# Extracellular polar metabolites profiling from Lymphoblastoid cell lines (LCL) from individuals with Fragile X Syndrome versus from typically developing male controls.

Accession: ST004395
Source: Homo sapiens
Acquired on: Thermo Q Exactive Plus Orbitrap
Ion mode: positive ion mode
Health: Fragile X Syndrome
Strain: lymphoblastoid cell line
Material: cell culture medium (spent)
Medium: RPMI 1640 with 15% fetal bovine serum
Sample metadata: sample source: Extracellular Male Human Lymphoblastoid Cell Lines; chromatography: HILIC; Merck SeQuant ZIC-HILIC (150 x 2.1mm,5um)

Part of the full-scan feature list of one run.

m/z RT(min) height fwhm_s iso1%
88.076 9.13 6.6e6 19 -
276.119 9.13 6.6e5 12 9
128.954 9.22 4.3e5 22 -
118.086 9.25 1.1e6 17 -
96.081 9.27 1.5e6 7 -
74.097 9.30 1.1e7 22 -
156.077 9.37 8.9e6 9 -
263.013 9.37 4.9e6 12 5
110.071 9.37 3.0e6 10 -
284.995 9.37 8.9e5 13 7
278.987 9.37 6.1e5 9 -
337.977 9.37 4.1e5 15 -
241.031 9.39 1.5e7 15 6
285.021 9.39 5.3e5 13 -
115.123 9.42 2.7e6 12 -
96.081 9.42 1.5e6 12 -
87.092 9.42 8.7e5 52 -
118.086 9.47 1.1e6 10 -
104.107 9.49 3.9e6 7 -
111.092 9.49 1.8e6 33 -
130.159 9.54 3.9e6 84 -
305.098 9.54 1.1e6 12 14
88.076 9.56 6.7e6 14 -
171.149 9.56 2.4e6 33 -
461.918 9.59 4.2e5 14 -
438.842 9.61 4.9e5 17 -
104.107 9.64 2.3e7 7 -
96.081 9.64 1.4e6 16 -
75.100 9.66 6.0e5 158 -
148.060 9.68 5.7e5 22 -
74.097 9.73 1.2e7 36 -
218.125 9.76 6.3e5 14 8
171.149 9.80 2.6e6 97 -
130.050 9.80 8.9e5 19 -
70.066 9.80 4.5e5 6 -
75.100 9.83 5.5e5 17 -
114.092 9.88 8.7e5 174 -
105.104 9.88 6.4e5 10 -
104.107 9.97 2.1e8 14 0
88.076 9.97 6.7e6 22 -
104.107 10.04 2.1e8 9 6
74.097 10.09 1.1e7 12 -
96.081 10.09 1.4e6 32 -
74.097 10.16 1.2e7 9 -
88.076 10.16 6.6e6 12 -
337.171 10.16 9.5e5 14 12
295.150 10.19 7.8e5 16 15
265.111 10.24 4.5e6 29 13
144.048 10.24 9.4e5 31 9
115.123 10.26 2.7e6 52 -
122.071 10.26 2.4e6 29 -
72.081 10.26 2.1e6 98 -
142.948 10.26 6.7e5 65 -
88.076 10.29 6.5e6 6 -
74.097 10.31 1.1e7 7 -
88.076 10.38 6.3e6 6 -
156.077 10.38 1.4e6 48 -
175.144 10.48 2.3e6 16 10
112.087 10.48 4.0e5 44 -
74.097 10.50 1.2e7 16 -
88.076 10.50 6.5e6 9 -
96.081 10.50 1.4e6 20 -
74.097 10.60 1.2e7 6 5
111.092 10.60 1.6e6 49 -
100.112 10.60 4.8e5 38 -
74.097 10.65 1.2e7 17 5
203.150 10.67 1.0e7 15 9
87.092 10.70 7.9e5 15 -
140.118 10.75 4.1e5 17 -
189.090 10.89 8.0e5 16 5
74.097 10.92 9.6e6 6 -
74.097 11.04 1.0e7 13 -
88.076 11.06 5.7e6 22 -
96.081 11.06 9.3e5 10 -
90.092 11.06 4.4e5 10 -
104.107 11.09 4.5e6 12 -
116.071 11.09 1.7e6 6 -
130.050 11.09 1.3e6 4 -
147.076 11.09 1.2e6 4 -
118.086 11.09 1.2e6 7 -
132.077 11.09 8.2e5 4 7
84.045 11.09 4.5e5 7 -
100.112 11.09 4.4e5 15 -
88.076 11.11 5.2e6 9 -
74.097 11.14 1.0e7 18 -
142.948 11.18 4.0e5 107 -
128.954 11.21 4.2e5 19 -
133.097 11.23 5.2e5 6 -
116.071 11.33 5.4e6 6 -
133.097 11.33 4.4e6 6 -
115.087 11.33 1.5e6 6 -
70.066 11.33 8.7e5 9 -
189.160 11.40 3.2e6 18 11
70.066 11.40 1.8e6 4 -
116.090 11.45 4.4e5 7 -
117.074 11.50 1.6e6 7 3
116.071 11.53 3.0e7 15 6
133.097 11.53 2.5e7 16 0
70.066 11.53 2.7e6 16 7
177.087 11.53 2.1e6 17 7
274.092 11.53 7.9e5 47 -
155.079 11.53 7.2e5 20 8
115.087 11.55 9.6e6 20 0
134.100 11.55 1.5e6 17 2
177.061 11.57 9.9e5 23 6
97.076 11.57 5.9e5 31 6
72.081 11.67 1.0e6 13 -
88.076 11.72 4.9e6 6 -
161.128 11.91 2.2e6 18 8
139.123 11.91 5.3e5 56 -
90.092 11.91 4.5e5 18 -
74.097 11.99 1.1e7 15 -
171.149 11.99 2.3e6 44 -
98.097 12.01 3.9e5 66 -
74.097 12.11 1.2e7 18 -
90.092 12.11 5.2e5 23 -
100.112 12.11 4.3e5 42 -
128.954 12.21 7.7e5 45 -
160.076 12.21 6.9e5 50 -
104.107 12.23 1.3e6 31 -
171.149 12.26 2.4e6 13 -
147.113 12.33 6.8e5 6 -
130.086 12.35 1.4e6 6 -
88.076 12.38 5.8e6 40 -
171.149 12.40 2.4e6 28 -
84.081 12.43 2.0e6 7 -
74.097 12.45 1.2e7 12 -
100.112 12.50 3.9e5 28 10
116.071 12.55 1.2e6 26 -
191.102 12.57 6.1e5 19 10
147.113 12.60 1.4e7 18 0
130.086 12.60 1.0e7 12 7
129.102 12.60 6.6e5 19 9
169.095 12.60 4.7e5 18 -
88.076 12.62 5.6e6 16 -
84.081 12.62 5.1e6 10 6
148.116 12.62 9.0e5 18 8
191.077 12.62 8.1e5 20 7
234.077 12.65 4.5e5 51 -
158.092 12.89 7.9e5 7 -
116.071 12.91 1.1e6 6 -
70.066 12.91 4.6e5 6 -
130.097 12.96 1.0e6 9 -
90.092 13.01 5.3e5 52 -
116.071 13.03 1.7e6 7 -
111.092 13.03 9.7e5 85 -
115.123 13.06 1.7e6 13 -
371.212 13.08 1.7e6 19 -
175.119 13.13 1.5e8 25 7
74.097 13.13 1.2e7 25 -
88.076 13.13 5.8e6 33 -
219.109 13.13 3.6e6 20 8
197.101 13.13 2.4e6 29 7
158.092 13.13 2.0e6 23 7
72.081 13.13 1.5e6 12 -
349.230 13.13 1.4e6 16 -
386.206 13.13 8.8e5 23 -
87.092 13.13 6.3e5 87 -
176.116 13.15 2.4e6 22 6
116.071 13.15 1.7e6 19 7
393.194 13.15 3.8e5 23 15
130.097 13.18 1.8e6 20 6
175.126 13.18 7.9e5 23 -
175.108 13.18 5.0e5 20 -
70.066 13.20 6.3e5 20 -
171.149 13.23 2.5e6 41 -
219.083 13.23 8.2e5 33 -
175.128 13.27 6.3e5 19 -
112.087 13.30 6.6e5 20 -
88.076 13.32 5.4e6 12 -
74.097 13.40 1.2e7 10 -
125.071 13.40 3.8e5 159 -
104.107 13.44 5.6e5 22 -
130.098 13.49 7.2e5 37 -
90.092 13.57 5.8e5 25 -
74.097 13.59 1.3e7 18 -
88.076 13.59 5.7e6 4 -
88.076 13.64 5.7e6 10 -
171.149 13.64 2.5e6 15 -
189.134 13.64 1.4e6 20 -
112.087 13.64 1.2e6 9 -
127.098 13.64 4.4e5 102 8
70.066 13.69 5.1e5 10 -
112.087 13.71 1.1e6 12 7
87.092 13.71 6.0e5 44 -
104.107 13.71 5.0e5 64 -
88.076 13.79 6.0e6 19 -
128.954 13.79 1.0e6 28 -
171.149 13.81 2.6e6 12 -
128.954 13.88 1.0e6 7 -
171.149 13.93 2.6e6 28 -
70.066 13.96 4.9e5 25 -
88.076 13.98 6.2e6 18 -
74.097 14.00 1.1e7 6 -
74.097 14.10 1.2e7 19 -
87.092 14.15 5.1e5 10 -
112.087 14.18 9.2e5 23 -
128.954 14.22 1.1e6 6 -
74.097 14.27 1.2e7 10 -
88.076 14.27 6.0e6 20 -
83.061 14.27 3.8e5 37 -
171.149 14.39 2.5e6 16 -
128.954 14.49 1.2e6 23 -
74.097 14.61 1.2e7 7 -
111.092 14.61 9.2e5 20 -
128.954 14.69 1.1e6 6 -
88.076 14.76 5.6e6 9 -
114.092 14.79 8.5e5 204 -
128.954 14.86 1.2e6 13 -
70.066 14.86 3.8e5 12 -
74.097 14.88 1.3e7 23 -
88.076 14.98 6.0e6 16 -
115.123 15.00 1.4e6 70 -
125.071 15.08 4.9e5 91 -
128.954 15.10 1.3e6 20 -
74.097 15.18 1.4e7 9 -
88.076 15.18 6.2e6 18 -
114.092 15.18 9.3e5 25 -
171.149 15.20 2.7e6 38 -
125.071 15.20 4.5e5 7 -
100.112 15.27 4.5e5 159 -
70.066 15.27 4.0e5 44 -
74.097 15.37 1.2e7 6 -
128.954 15.40 1.3e6 19 -
88.076 15.47 6.2e6 15 -
171.149 15.47 2.8e6 18 -
111.092 15.52 8.8e5 72 -
114.092 15.54 9.3e5 41 -
88.076 15.61 6.5e6 16 -
171.149 15.61 2.8e6 16 -
74.097 15.64 1.4e7 19 -
128.954 15.71 1.3e6 10 -
125.071 15.71 5.2e5 34 -
74.097 15.83 1.2e7 7 -
88.076 15.91 6.2e6 13 -
171.149 15.91 2.8e6 16 -
125.071 15.91 5.5e5 15 -
74.097 16.03 1.2e7 7 -
74.097 16.15 1.2e7 6 -
88.076 16.15 6.1e6 10 -
74.097 16.20 1.2e7 7 -
88.076 16.35 5.8e6 12 -
